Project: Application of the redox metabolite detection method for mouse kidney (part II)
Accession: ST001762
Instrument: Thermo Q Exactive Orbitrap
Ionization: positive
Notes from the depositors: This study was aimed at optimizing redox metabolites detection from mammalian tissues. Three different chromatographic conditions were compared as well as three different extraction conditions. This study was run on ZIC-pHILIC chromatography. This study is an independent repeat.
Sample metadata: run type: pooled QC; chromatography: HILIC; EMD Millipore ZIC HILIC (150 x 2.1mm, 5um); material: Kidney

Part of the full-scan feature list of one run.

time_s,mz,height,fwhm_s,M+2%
5,74.096,9.4e7,10,-
11,74.093,4.7e5,6,-
16,139.123,9.9e5,19,-
17,74.096,7.4e7,15,-
28,74.096,5.2e7,22,-
49,74.096,4.1e7,9,-
53,124.087,1.1e6,11,-
55,74.096,3.4e7,6,-
58,74.096,3.3e7,7,-
62,74.096,3.0e7,6,-
67,74.096,3.0e7,8,-
74,74.096,2.5e7,6,-
77,74.096,2.7e7,21,-
92,74.096,2.2e7,25,-
104,385.273,2.0e6,7,-
104,577.519,1.7e6,7,8
104,884.543,1.6e6,7,-
104,912.574,6.6e5,6,-
104,337.273,5.8e5,6,-
106,812.544,4.3e6,9,10
106,836.544,1.7e6,9,-
106,784.513,1.6e6,7,16
106,904.590,1.3e6,6,21
106,627.535,1.2e6,9,16
106,808.513,8.8e5,7,-
106,887.564,5.9e5,9,-
106,810.526,5.4e5,7,-
106,930.424,4.8e5,6,-
107,764.522,3.1e6,13,-
107,774.542,1.4e6,15,-
107,531.407,1.1e6,10,-
107,752.557,5.3e5,15,-
109,768.552,4.4e6,16,13
109,740.522,3.9e6,13,21
109,766.536,3.7e6,13,-
109,790.537,2.3e6,12,-
109,748.527,2.1e6,12,-
109,724.528,1.6e6,12,15
109,828.552,1.0e6,20,-
109,536.165,1.0e6,15,-
109,772.527,9.0e5,13,-
109,776.558,8.7e5,13,-
109,738.507,7.3e5,10,-
109,878.568,5.0e5,12,-
109,762.505,4.9e5,13,-
110,806.569,1.5e8,15,24
110,792.589,1.2e8,16,15
110,818.605,1.4e7,15,23
110,834.600,1.4e7,15,-
110,832.584,8.2e6,13,-
110,816.589,7.2e6,13,-
110,830.569,6.9e6,13,-
110,89.617,4.3e6,13,-
110,88.065,4.0e6,16,-
110,804.553,3.5e6,13,-
110,88.063,3.3e6,9,-
110,778.574,3.3e6,16,8
110,89.728,2.0e6,7,-
110,88.175,1.7e6,15,-
110,610.183,7.4e5,13,39
110,89.842,6.5e5,13,-
110,746.568,5.8e5,16,-
110,820.583,5.8e5,13,-
110,84.395,5.2e5,17,-
110,772.583,5.1e5,13,-
110,788.520,5.0e5,10,-
110,89.840,4.9e5,15,-
112,782.569,5.7e7,16,-
112,758.569,4.7e7,19,-
112,760.584,2.7e7,22,-
112,734.569,2.1e7,23,-
112,810.600,1.7e7,17,19
112,786.600,1.3e7,23,-
112,764.558,7.7e6,16,-
112,790.574,6.9e6,13,-
112,780.553,5.6e6,16,-
112,89.618,4.9e6,15,-
112,768.589,4.6e6,17,19
112,766.572,3.6e6,16,-
112,756.553,3.3e6,17,-
112,736.575,2.4e6,20,-
112,89.730,2.4e6,7,-
112,814.574,2.3e6,13,-
112,744.589,2.2e6,19,-
112,88.176,1.9e6,16,-
112,854.568,1.9e6,12,-
112,86.952,1.8e6,16,-
112,86.950,1.5e6,16,-
112,84.285,1.5e6,15,-
112,84.283,1.3e6,15,-
112,789.618,1.0e6,25,-
112,87.063,8.3e5,16,-
112,864.589,7.6e5,10,-
112,84.509,7.2e5,22,-
112,87.061,6.9e5,16,-
112,763.595,6.6e5,23,-
112,718.574,6.3e5,19,-
112,84.396,6.2e5,19,-
112,744.553,5.8e5,16,-
112,707.541,5.7e5,17,-
112,87.175,5.4e5,9,-
112,822.597,5.1e5,16,-
112,858.599,4.8e5,10,-
113,746.605,2.1e6,20,15
115,88.065,3.1e6,7,-
115,442.037,7.1e5,12,-
115,81.618,6.4e5,23,-
115,720.553,5.3e5,22,-
115,764.613,5.2e5,16,-
115,740.557,4.7e5,7,-
116,703.574,2.7e7,26,-
116,393.285,1.6e7,13,3
116,761.588,1.2e7,19,-
116,701.559,1.2e7,19,-
116,735.572,9.2e6,22,-
116,449.348,7.9e6,13,5
116,732.553,5.0e6,17,-
116,421.317,4.8e6,13,4
116,376.259,3.7e6,12,-
116,788.613,3.0e6,25,-
116,706.538,1.4e6,16,-
116,304.175,1.2e6,10,-
116,78.174,9.0e5,26,-
116,730.539,8.0e5,19,-
116,720.589,7.6e5,29,22
116,78.173,6.2e5,20,-
116,706.584,6.1e5,15,-
116,742.573,6.0e5,13,-
116,737.578,5.6e5,17,-
116,778.537,5.5e5,15,-
116,81.617,5.2e5,20,-
116,470.068,4.8e5,12,-
119,184.073,5.3e5,29,-
120,583.323,7.9e5,15,-
120,237.196,7.3e5,90,-
120,552.402,6.9e5,16,-
120,785.651,5.1e5,35,-
122,705.581,2.8e6,25,-
122,526.293,2.4e6,15,-
122,454.389,1.3e6,15,-
122,502.293,1.1e6,16,-
122,811.665,1.0e6,28,-
122,601.335,7.6e5,13,-
122,689.559,6.2e5,20,-
123,426.357,6.2e6,15,-
123,568.339,4.2e6,13,-
123,448.342,2.7e6,16,-
123,429.377,1.2e6,16,-
123,452.373,1.0e6,13,-
123,480.308,7.3e5,15,-
125,524.371,3.8e7,16,5
125,424.342,4.4e6,16,-
125,125.015,2.0e6,4,-
125,510.355,1.2e6,16,-
125,331.205,5.5e5,9,-
125,538.386,5.5e5,19,-
126,74.096,1.8e7,23,-
126,522.356,9.7e6,16,-
126,544.340,4.0e6,16,-
126,482.324,1.5e6,19,-
126,191.164,1.2e6,12,-
126,508.375,6.8e5,10,-
126,519.325,4.7e5,18,-
128,400.342,1.3e7,16,4
128,520.340,1.3e7,15,-
128,428.373,3.6e6,18,-
128,546.355,1.2e6,16,-
128,813.683,1.1e6,38,-
128,238.004,7.2e5,13,-
128,113.060,6.8e5,10,-
128,219.122,6.7e5,7,-
128,236.149,6.6e5,9,-
129,496.339,7.7e7,15,4
129,398.326,2.4e6,16,-
129,454.292,1.6e6,15,-
131,482.360,3.8e6,15,-
131,372.310,2.4e6,13,-
131,518.322,1.6e6,16,-
131,494.324,1.0e6,12,-
131,163.031,7.4e5,12,-
131,239.090,7.3e5,15,-
131,222.086,7.0e5,10,-
131,252.078,5.6e5,13,-
131,534.295,5.2e5,16,-
132,238.099,7.6e8,12,33
132,125.015,9.3e6,16,32
132,239.097,3.5e6,13,-
132,220.088,1.6e6,13,-
132,396.310,7.7e5,13,-
132,115.054,5.8e5,12,-
132,613.351,5.5e5,13,-
132,542.323,4.7e5,18,-
133,179.062,3.3e6,18,36
133,241.093,1.0e6,13,-
133,235.090,8.2e5,16,-
133,814.687,4.8e5,44,-
135,238.079,1.0e6,16,-
135,370.295,8.6e5,13,-
135,151.031,5.1e5,10,-
135,368.279,5.0e5,12,-
